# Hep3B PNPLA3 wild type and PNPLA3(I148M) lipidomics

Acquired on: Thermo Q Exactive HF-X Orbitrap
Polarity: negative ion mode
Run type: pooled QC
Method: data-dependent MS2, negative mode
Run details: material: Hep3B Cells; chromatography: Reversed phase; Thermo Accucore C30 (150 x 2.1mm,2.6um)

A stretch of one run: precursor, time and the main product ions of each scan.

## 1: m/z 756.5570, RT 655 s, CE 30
61.9953   22
62.0672   42
86.0551   22
89.9059   21
141.1014   21
141.9317   25
302.8336   100
360.2960   27
411.8238   23
625.2054   25
725.7482   24

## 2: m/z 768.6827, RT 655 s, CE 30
53.9894   48
55.0649   41
65.0649   37
90.8752   47
108.9315   46
115.8358   43
158.9776   43
200.0464   42
302.8179   91
302.8401   100
404.4137   41
554.3910   46
591.6707   44

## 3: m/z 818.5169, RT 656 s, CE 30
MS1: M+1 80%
62.9710   29
112.9846   100
212.1293   35
255.2490   30
280.1324   33
335.8777   33
502.4639   30
544.8101   36
773.2488   32

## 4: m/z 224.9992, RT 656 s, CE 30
62.0761   26
63.8846   15
111.0052   100
181.0078   56
224.9986   77

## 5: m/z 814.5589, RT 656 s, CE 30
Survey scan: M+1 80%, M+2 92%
62.0644   39
112.9845   55
145.0413   31
151.1484   31
164.0331   34
218.0190   36
248.8945   32
302.8186   65
302.8391   100
305.2482   33
455.5292   37
459.0973   31
606.1860   37
699.4963   37
701.7280   39
708.9197   33
710.5819   36

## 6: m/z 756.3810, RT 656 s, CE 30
302.8219   100
360.1786   31
360.8219   34
504.0283   33
578.3244   35
680.8891   33
686.7687   44
701.8712   50
709.6769   36

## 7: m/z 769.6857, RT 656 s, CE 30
62.0662   51
85.9772   32
89.9440   33
91.0250   30
117.0323   30
203.1362   30
302.8245   100
302.8429   34
465.7216   39
616.8585   44
701.8649   56
763.0787   38

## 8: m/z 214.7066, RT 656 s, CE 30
54.5503   96
59.4907   75
62.0760   100
63.6953   81
65.3637   74
70.1140   83
84.9184   89
95.5080   78
178.8450   76
191.6297   88
202.6214   96

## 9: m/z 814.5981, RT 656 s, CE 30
71.9935   25
85.0592   21
87.9140   20
100.0863   20
185.8665   22
213.7903   24
235.9568   24
255.8983   23
302.8199   100
302.8419   80
470.7725   27
717.3928   50
717.4530   29

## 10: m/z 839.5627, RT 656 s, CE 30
81.9488   69
191.9753   73
302.8316   88
332.7293   82
395.1955   83
493.0524   83
680.0608   96
737.4473   100
760.6509   94

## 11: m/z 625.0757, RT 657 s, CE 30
70.0577   44
78.9303   51
174.0955   37
182.8474   39
265.0307   43
300.8668   42
302.0380   44
302.8212   100
302.8409   83
383.1277   44
453.0793   42
540.1442   39

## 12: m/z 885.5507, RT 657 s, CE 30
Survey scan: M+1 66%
62.0697   67
68.0150   41
77.0312   39
128.9972   38
257.9336   42
281.2480   67
302.8201   64
302.8404   100
305.2484   63
333.2432   47
389.3442   48
392.8571   51
415.9534   49
599.8380   49

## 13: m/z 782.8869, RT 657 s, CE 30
55.0406   9
63.9878   8
78.9578   17
89.0195   9
110.8909   9
168.0422   78
192.8689   9
302.8281   40
322.2432   11
367.0828   9
368.8839   12
417.8031   10
550.6257   11
640.7702   12
683.8536   11
702.9677   11
722.6169   100

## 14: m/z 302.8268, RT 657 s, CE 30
62.0611   26
63.8890   21
81.0027   26
94.1068   22
173.9404   20
178.9693   21
179.0939   22
208.1778   23
302.8296   100

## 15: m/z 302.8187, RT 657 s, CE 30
57.9588   30
59.6323   25
61.1688   24
61.9611   29
78.3214   23
96.7361   29
142.5004   26
213.9017   100
230.4470   25

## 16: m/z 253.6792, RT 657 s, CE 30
51.1043   46
57.4270   51
61.3437   49
63.3001   47
96.2191   52
168.5490   71
209.9970   57
213.8795   100
213.8923   92

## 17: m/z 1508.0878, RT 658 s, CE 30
105.2701   5
107.5578   5
108.2855   6
138.9630   6
168.0424   6
168.4602   5
187.6889   5
218.1367   5
227.2011   37
253.2170   100
255.2326   71
280.1432   6
281.2483   46
302.8338   45
402.1429   5
480.3109   8
538.2424   6
713.3483   6
716.5221   17
717.4560   9
717.5286   11
785.8541   6
835.7249   5
847.5943   6

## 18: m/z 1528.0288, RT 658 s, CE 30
109.1867   20
166.4382   21
208.1442   20
255.2332   23
302.8183   87
302.8415   100
401.5046   21
425.5422   23
528.2010   23
717.5764   60
844.6538   27
908.7802   24

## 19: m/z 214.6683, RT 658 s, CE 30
62.0668   100
76.9899   53
79.0645   62
117.0235   55
141.0964   65
187.0860   65

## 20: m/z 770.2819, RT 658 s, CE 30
265.0207   15
302.8206   100
302.8429   66
377.8368   18
412.7845   16
419.8190   17
445.0289   15
487.7224   18
533.3574   16
701.8571   17
722.3457   29
722.4070   31
724.6707   19

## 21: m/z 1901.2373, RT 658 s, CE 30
184.7302   22
184.9250   22
189.1624   21
194.9762   25
233.9382   28
302.8293   100
350.2213   23
639.0847   31
900.2263   25
1141.2166   24
1354.1639   25

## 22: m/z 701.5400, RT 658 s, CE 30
62.0522   43
78.1121   39
110.9229   43
129.9437   43
130.0681   42
202.1958   43
285.0044   44
302.8196   93
302.8395   100
339.3532   49

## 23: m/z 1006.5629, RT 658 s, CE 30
109.9014   20
143.0213   17
193.1366   19
226.1710   19
258.9285   18
302.8217   100
302.8429   47
405.1044   17
717.3802   42
717.4426   23
718.3232   21
809.9138   21

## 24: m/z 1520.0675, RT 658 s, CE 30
106.1628   6
145.7138   6
158.3557   6
172.6976   6
196.0376   6
229.1962   10
276.5996   5
280.8491   6
281.2485   100
283.2422   37
298.0270   6
302.8207   13
302.8410   13
327.2328   63
389.2333   6
410.4923   6
424.3628   6
435.7113   6
478.2938   11
675.5703   7
702.2090   6
1052.5952   6
1196.1432   6
1310.2688   6
1331.5598   6
1444.7689   6

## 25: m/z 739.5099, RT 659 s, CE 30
62.0732   37
159.0469   26
195.9790   28
253.2170   28
302.8354   100
417.1822   28
638.1837   27
684.5086   27
695.1285   26
702.6047   37
734.1801   35

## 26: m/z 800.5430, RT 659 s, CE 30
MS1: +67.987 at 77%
62.0949   34
71.9369   22
83.1169   24
120.9083   22
175.8135   24
255.7902   26
271.8347   23
277.2171   58
302.8239   100
324.6676   26
329.8540   27
407.0943   25
703.7650   41

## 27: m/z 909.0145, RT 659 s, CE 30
188.8799   25
202.1771   24
302.7332   26
302.8166   36
302.8393   100
375.0756   26
430.9700   29
684.3760   34
703.7836   43

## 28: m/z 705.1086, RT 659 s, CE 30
96.0303   9
113.0894   8
203.9149   11
226.0070   10
288.7117   10
302.8265   100
558.9291   11

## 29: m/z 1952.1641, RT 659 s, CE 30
139.8001   11
159.3536   11
161.3814   10
163.8865   11
196.3548   12
208.1746   10
241.8234   11
302.8323   100
360.4950   12
463.0786   12
466.6696   13
591.2526   12
717.2375   30
994.0344   13
1324.9204   14
1482.4078   17

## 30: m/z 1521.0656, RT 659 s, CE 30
121.2808   6
127.8810   9
140.0103   8
148.8442   8
168.8766   7
169.6590   7
173.7998   8
196.0376   12
241.2877   9
242.4740   7
264.3334   7
281.2481   100
282.2523   34
283.2427   37
284.2453   17
302.8389   13
327.2328   73
328.2356   16
478.2931   16
569.2328   10
701.9384   7

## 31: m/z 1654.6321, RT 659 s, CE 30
119.2218   15
134.1097   16
156.7910   14
170.2612   15
264.1622   14
302.8230   100
302.8462   28
331.2535   16
648.9872   20
684.2576   16
721.3030   47
746.3277   15
800.3779   16
1183.1674   18
1221.4856   17

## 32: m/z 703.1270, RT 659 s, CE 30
73.9681   10
103.0248   12
302.8332   100
394.0898   11
452.3178   14
502.2343   12

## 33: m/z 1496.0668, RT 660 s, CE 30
157.0558   15
196.8187   15
255.2331   74
256.2356   23
283.2436   35
284.2464   32
302.8314   100
304.9014   20
307.7714   18
327.2320   45
328.2368   27
705.4588   32

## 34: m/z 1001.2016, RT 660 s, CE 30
73.0579   17
182.1339   18
285.1635   18
302.8300   100
302.8495   19
319.8483   21
362.1017   22
469.5207   17
523.0793   20
538.4542   23
681.3407   21
705.3977   32
734.1861   18

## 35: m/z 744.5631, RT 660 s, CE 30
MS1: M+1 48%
59.0127   24
71.0126   10
89.0232   23
101.0233   13
113.0232   14
119.0338   11
133.9761   8
267.9944   9
298.0439   8
302.8301   100
313.9733   9
536.5048   47
546.2812   8
722.1821   18
722.2462   13

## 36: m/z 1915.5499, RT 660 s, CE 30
162.3862   21
171.9450   25
196.1527   21
281.0972   22
302.8318   100
316.0420   23
339.2695   23
365.3471   23
377.4265   29
415.0497   24
701.9279   29
760.2002   25
884.5036   24
1353.1846   31

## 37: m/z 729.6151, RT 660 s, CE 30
56.9498   29
72.0567   27
126.1385   24
137.9876   24
141.0130   28
181.0679   29
225.9818   30
266.2191   28
276.3385   33
294.3004   29
302.8175   49
302.8386   100
350.9978   36
399.4609   29
598.6323   30
647.4886   36

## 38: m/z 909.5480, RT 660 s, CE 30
141.0986   42
200.2481   35
227.2011   38
241.0116   41
283.2645   88
302.8238   100
454.3442   36
563.6484   39
592.2404   38
595.6915   37
701.7217   53

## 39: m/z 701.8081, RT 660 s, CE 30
62.0531   57
63.9181   47
213.9052   46
291.8658   48
302.8176   91
302.8384   100
314.2354   53
394.6695   48
525.1201   50
531.2921   54

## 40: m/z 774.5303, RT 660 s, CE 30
78.9578   24
97.9726   10
126.0575   9
143.8954   10
168.0424   62
169.0457   11
259.2194   12
281.2481   17
302.8214   44
302.8428   25
410.6721   10
680.1835   10
704.5391   11
711.7720   18
711.8387   19
714.5636   100
